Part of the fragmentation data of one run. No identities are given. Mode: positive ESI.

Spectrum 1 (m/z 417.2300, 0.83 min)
136.075 100
181.098 17
169.134 16
129.101 15
240.136 13
239.149 8
137.077 8
119.046 7
197.129 7
286.176 6
143.121 6
91.054 5
147.047 5
70.063 5

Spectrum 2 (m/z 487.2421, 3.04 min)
136.075 100
129.102 18
407.195 12
292.129 12
137.078 12
181.097 12
226.117 12
390.164 10
147.043 9
120.079 9
119.048 9
182.082 8
239.150 8
240.137 8

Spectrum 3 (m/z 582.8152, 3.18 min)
136.075 100
244.129 98
181.097 27
147.076 27
292.128 26
187.144 26
482.224 19
581.295 15
411.186 14
199.181 13
169.132 13
553.296 12
454.226 12
227.174 12

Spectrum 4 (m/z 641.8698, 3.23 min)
244.128 100
147.076 23
173.127 13
245.131 12
201.123 7
227.101 6
216.097 4

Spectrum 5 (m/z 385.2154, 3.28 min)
136.075 100
129.101 34
120.078 18
119.049 15
240.134 11
239.152 10
147.041 10
91.052 9
181.093 9
137.078 8
222.127 6
369.191 6
84.081 5
258.156 5

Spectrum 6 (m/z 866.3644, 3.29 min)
517.239 100
313.150 33
518.241 29
136.075 20
662.276 17
242.112 13
866.366 12
680.301 10
350.134 9
285.155 9
205.095 7
663.278 7
499.222 7
314.152 6

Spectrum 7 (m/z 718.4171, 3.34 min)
244.128 100
169.133 37
185.164 22
524.318 22
197.127 18
514.281 17
213.160 16
504.244 15
354.214 14
612.843 14
245.131 14
514.781 13
147.075 13
425.251 13

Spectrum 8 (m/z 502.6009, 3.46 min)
229.154 100
136.075 35
249.159 13
70.065 8
230.157 7
86.096 5
183.149 4

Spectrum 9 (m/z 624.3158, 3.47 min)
622.027 100
540.004 11
245.077 4

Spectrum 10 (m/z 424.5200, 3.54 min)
180.101 100
181.104 17
303.169 14
124.075 13
304.170 4
120.080 4

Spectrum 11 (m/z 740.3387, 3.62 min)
407.191 100
226.117 44
408.194 21
219.111 16
310.139 14
390.164 13
293.113 10
198.123 10
292.128 9
520.276 8
738.378 7
188.070 7
191.116 6
415.232 6

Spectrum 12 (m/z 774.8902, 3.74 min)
326.170 100
169.132 63
187.143 62
197.127 61
215.138 60
233.148 51
649.814 44
86.096 40
284.160 30
551.753 29
658.821 28
542.750 28
650.317 27
570.289 26

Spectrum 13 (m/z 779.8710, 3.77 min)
350.170 100
185.091 28
136.074 27
235.143 26
351.174 21
253.117 20
157.096 16
497.270 13
263.138 13
166.085 11
120.080 10
183.149 9
369.212 9
421.205 8

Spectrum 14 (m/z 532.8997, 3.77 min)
136.074 100
235.143 33
457.681 14
137.078 11
399.675 11
183.148 11
70.065 10
435.667 9
120.079 9
436.169 7
458.182 6
421.688 6
527.144 5
263.138 5

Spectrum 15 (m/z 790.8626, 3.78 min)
659.797 100
350.169 99
660.298 83
235.143 78
136.074 64
183.148 49
660.798 33
263.138 32
185.092 28
351.174 23
211.143 19
253.118 16
120.079 16
236.147 15

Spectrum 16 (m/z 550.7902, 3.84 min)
230.112 100
337.223 40
136.074 36
217.131 32
365.217 27
155.080 25
183.147 25
235.143 21
70.065 18
245.126 17
213.086 16
252.132 16
231.117 14
133.059 14

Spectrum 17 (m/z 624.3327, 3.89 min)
622.027 100
540.005 11

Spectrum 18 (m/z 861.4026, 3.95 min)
350.170 100
327.133 52
299.137 40
185.091 26
351.174 24
136.074 24
253.117 16
426.201 14
328.135 10
157.096 10
497.269 9
421.207 9
300.141 8
369.213 6

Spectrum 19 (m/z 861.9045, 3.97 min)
350.170 100
327.131 66
299.139 49
185.093 33
136.075 30
253.117 22
351.171 17
426.198 16
497.268 14
462.263 13
328.138 12
421.209 12
351.203 10
157.096 9

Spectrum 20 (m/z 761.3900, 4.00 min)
244.127 100
392.192 55
323.171 37
640.363 33
485.236 32
397.164 32
269.106 31
682.349 31
410.201 27
159.111 26
120.079 25
673.340 25
747.866 23
682.848 23

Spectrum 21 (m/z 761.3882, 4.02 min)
244.128 100
392.191 59
323.171 40
380.170 34
485.237 33
269.106 32
682.348 30
410.200 29
747.866 28
159.112 26
295.138 26
640.364 24
673.339 24
397.164 24

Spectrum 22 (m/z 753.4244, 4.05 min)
169.132 100
229.153 96
624.873 70
197.127 69
230.111 60
258.108 49
625.376 43
744.922 37
753.425 34
744.420 34
437.201 31
212.101 27
338.131 26
240.096 26

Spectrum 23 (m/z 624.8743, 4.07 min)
622.026 100
169.132 36
197.128 19
229.153 17
623.029 16
540.004 11
624.874 6
477.989 5
558.016 4
70.065 4

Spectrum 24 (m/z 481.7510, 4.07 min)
120.079 100
227.102 57
217.132 40
245.126 25
326.169 18
199.107 16
223.106 13
471.223 10
171.112 9
121.082 9
143.114 7
228.103 7
374.170 7
169.096 6

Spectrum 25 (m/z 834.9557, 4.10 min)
292.128 100
834.956 71
136.075 71
229.154 63
421.171 63
181.096 46
624.875 33
625.376 25
169.133 24
197.127 22
275.102 18
422.174 16
293.131 16
730.375 16

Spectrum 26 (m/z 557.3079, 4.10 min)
136.074 100
229.153 76
292.128 43
181.096 39
169.133 30
421.170 17
197.127 16
70.065 14
275.102 11
137.078 11
258.107 9
230.156 9
293.131 9
155.081 9

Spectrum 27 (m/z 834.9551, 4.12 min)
292.128 100
136.074 74
229.154 60
421.170 56
834.955 51
181.096 45
624.874 28
169.132 26
197.128 23
625.375 21
275.102 19
293.131 15
258.107 15
422.172 12

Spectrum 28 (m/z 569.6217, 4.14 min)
136.075 100
229.151 17
181.097 15
137.078 13
358.193 11
147.042 9
119.049 8
86.094 8
202.086 8
343.156 8
480.730 8
102.052 7
110.070 7
227.099 7

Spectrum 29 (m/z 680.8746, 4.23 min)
229.153 100
217.081 19
230.156 13
189.086 10
110.070 10
251.150 6
70.065 6
316.149 6
672.316 5
559.236 5
171.076 5
183.149 5
494.234 5
223.154 4

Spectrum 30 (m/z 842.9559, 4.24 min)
279.133 100
307.127 92
229.154 90
624.876 50
197.127 42
436.169 42
842.957 37
169.132 37
136.075 35
625.379 22
310.212 18
745.375 18
308.130 15
625.879 14

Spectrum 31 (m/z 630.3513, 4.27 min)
229.154 100
187.107 34
230.157 14
215.102 10
458.187 9
110.070 9
571.269 8
70.064 8
251.149 7
344.144 6
494.234 5
183.148 5
188.111 5
365.190 4

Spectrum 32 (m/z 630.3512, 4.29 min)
229.154 100
187.107 39
110.070 18
230.156 13
215.101 12
458.186 11
571.270 10
251.150 9
344.141 9
70.065 8
223.154 7
244.091 6
494.238 5
461.281 4

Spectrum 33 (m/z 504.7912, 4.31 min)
233.164 100
120.080 91
261.158 45
86.095 26
245.186 18
234.167 17
199.182 15
227.176 10
132.102 8
279.161 5
107.047 5
339.205 4

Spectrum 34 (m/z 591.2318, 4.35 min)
466.148 100
467.151 32
166.085 15
448.138 15
328.080 9
304.117 5
468.154 4

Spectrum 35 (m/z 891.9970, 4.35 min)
292.128 100
136.074 78
421.170 68
891.998 65
342.236 52
181.096 46
681.411 40
169.133 28
211.143 26
197.129 26
681.917 21
183.146 20
275.097 19
640.365 19

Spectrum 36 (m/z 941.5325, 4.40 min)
941.533 100
292.128 71
421.170 61
136.074 35
441.306 27
181.096 23
730.949 21
730.374 19
825.950 18
731.450 16
882.994 15
882.491 15
826.451 14
231.169 13

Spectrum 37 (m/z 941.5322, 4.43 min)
292.128 100
941.533 92
421.170 75
136.074 52
181.096 35
441.305 29
730.949 23
730.373 23
825.950 20
231.169 20
197.127 19
211.143 18
275.102 17
169.132 17

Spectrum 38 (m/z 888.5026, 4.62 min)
229.154 100
302.171 42
173.128 40
201.121 33
284.157 24
230.157 16
187.147 16
397.247 15
215.139 12
303.175 9
888.506 8
478.148 7
86.097 7
766.214 7

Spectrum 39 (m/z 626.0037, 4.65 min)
623.029 100
622.026 17
624.030 14
188.068 11
541.006 8
292.128 7
205.099 6
540.002 6

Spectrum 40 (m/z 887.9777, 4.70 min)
292.128 100
821.410 73
205.097 72
743.408 63
708.327 53
564.805 50
420.185 49
402.175 42
211.143 41
188.070 36
565.306 35
452.285 34
242.148 32
822.414 25

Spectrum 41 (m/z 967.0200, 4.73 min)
583.321 100
475.221 96
227.102 73
326.171 54
638.349 52
342.179 45
235.143 36
584.322 35
455.262 34
263.137 32
217.132 32
136.074 28
245.128 27
249.126 26

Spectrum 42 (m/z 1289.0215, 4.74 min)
475.220 100
583.322 55
227.101 34
326.170 34
1057.534 25
476.223 24
584.324 19
1058.534 16
888.465 12
1032.604 12
455.262 12
887.963 10
638.349 9
603.276 9

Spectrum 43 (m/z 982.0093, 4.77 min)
527.278 100
373.273 51
528.282 34
355.260 33
430.232 26
120.080 23
323.168 21
226.116 20
296.161 18
374.276 17
110.070 14
410.202 14
526.270 14
278.148 13

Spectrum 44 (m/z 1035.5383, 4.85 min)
632.411 100
373.273 94
355.263 81
640.365 79
625.401 55
632.912 49
392.190 47
323.171 43
625.905 43
641.368 33
410.203 31
491.257 25
120.080 23
633.414 19

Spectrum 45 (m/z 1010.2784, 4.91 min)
640.364 100
392.192 64
323.170 53
410.202 41
491.260 39
641.369 34
821.415 25
526.268 25
120.079 24
708.326 24
187.106 20
395.227 19
673.338 17
295.138 15

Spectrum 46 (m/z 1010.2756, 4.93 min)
640.364 100
392.190 55
323.170 36
410.202 31
491.260 29
641.365 24
395.227 19
526.265 16
673.337 16
821.410 16
120.079 15
295.141 15
708.326 13
226.118 12

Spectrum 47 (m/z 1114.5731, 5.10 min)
640.364 100
326.170 54
392.192 54
410.202 39
323.169 37
491.260 34
641.366 30
197.127 28
169.132 23
120.080 22
526.266 19
295.137 16
543.313 15
395.227 15

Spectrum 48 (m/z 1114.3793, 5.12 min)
640.364 100
392.191 64
326.170 58
323.170 36
410.201 34
491.259 32
197.127 30
169.131 26
641.367 24
120.081 17
187.105 17
395.228 16
543.313 14
295.137 14

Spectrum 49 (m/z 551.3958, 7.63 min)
374.258 100
337.205 65
374.759 53
197.119 27
206.124 26
149.012 20
375.260 15
243.143 15
338.207 14
131.001 12
319.193 11
355.215 10
167.023 9
263.237 9

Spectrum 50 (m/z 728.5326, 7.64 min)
377.266 100
374.258 93
374.759 50
378.269 16
375.261 15
337.204 9
206.124 7
197.119 6
243.143 5

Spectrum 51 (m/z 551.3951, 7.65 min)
374.257 100
337.204 81
374.759 51
197.119 33
206.124 32
149.011 25
338.208 16
319.194 16
131.000 15
243.143 14
375.260 13
355.215 12
167.022 11
263.236 9

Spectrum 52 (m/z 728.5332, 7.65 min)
377.266 100
374.257 79
374.759 41
378.269 16
375.260 13
337.205 9
206.124 7
197.119 7
243.142 6

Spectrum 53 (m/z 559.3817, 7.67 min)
335.167 100
336.169 22
263.236 20
409.200 16
353.177 15
354.181 8
245.224 8
333.164 7
109.099 7
337.271 6
351.164 6
95.086 5
334.151 5
161.131 5

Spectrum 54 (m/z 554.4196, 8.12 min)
376.273 100
376.774 58
339.220 43
244.151 36
357.229 19
223.049 14
377.275 13
207.131 10
149.011 10
340.224 9
112.027 6
339.287 6
395.243 6
413.257 5

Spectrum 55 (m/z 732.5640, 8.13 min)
379.281 100
376.273 15
380.285 15
376.775 8

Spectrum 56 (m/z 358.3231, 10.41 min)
219.174 100
343.301 16
220.179 16
273.222 15
203.143 15
205.158 5
161.096 4

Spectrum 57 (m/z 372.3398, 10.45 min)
233.190 100
217.159 22
234.194 15
218.163 6

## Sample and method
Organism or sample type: Mus musculus
MS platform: impact
Study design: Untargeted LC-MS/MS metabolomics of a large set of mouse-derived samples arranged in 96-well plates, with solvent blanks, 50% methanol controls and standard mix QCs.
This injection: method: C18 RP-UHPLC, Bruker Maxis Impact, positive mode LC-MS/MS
